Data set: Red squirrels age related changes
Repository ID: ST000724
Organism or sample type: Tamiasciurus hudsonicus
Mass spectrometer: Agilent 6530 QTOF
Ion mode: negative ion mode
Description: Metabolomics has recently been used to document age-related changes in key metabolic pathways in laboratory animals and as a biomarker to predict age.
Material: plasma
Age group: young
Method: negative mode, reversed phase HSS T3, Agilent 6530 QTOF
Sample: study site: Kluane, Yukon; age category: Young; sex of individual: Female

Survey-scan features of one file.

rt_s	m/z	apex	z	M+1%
296	162.839	8.4e3	1	5
298	130.059	1.2e4	1	16
310	137.024	8.2e3	1	9
317	273.007	1.3e4	-	-
328	137.037	1.4e4	-	-
328	205.024	1.1e4	1	11
340	131.071	2.0e4	1	8
346	299.077	6.2e3	1	17
346	192.066	1.4e4	1	11
353	159.066	7.9e3	1	11
354	165.019	2.2e4	1	9
356	212.979	2.6e4	1	4
356	168.989	1.7e4	1	4
379	131.071	1.1e4	1	7
390	361.130	1.0e4	1	25
393	131.071	1.7e4	1	8
400	165.055	1.7e4	1	13
405	345.134	1.1e4	1	19
415	174.956	6.3e3	-	-
434	165.055	1.3e4	1	12
441	172.098	1.5e4	1	11
453	345.134	3.5e4	1	23
460	165.032	7.2e3	1	11
473	206.082	6.1e3	-	-
481	295.082	9.7e3	1	18
487	245.093	6.1e3	1	15
507	173.082	3.2e4	1	9
518	403.093	1.1e4	1	22
520	345.135	1.1e6	1	21
520	691.279	9.0e5	1	42
520	713.260	1.3e5	1	41
520	381.112	1.1e5	1	20
520	505.976	1.4e4	1	24
520	239.144	7.5e3	1	18
520	816.142	1.2e4	1	44
521	413.122	4.0e4	1	23
529	311.092	1.0e4	1	21
531	119.036	1.1e4	1	5
544	159.102	7.1e3	1	11
544	347.150	1.1e5	1	21
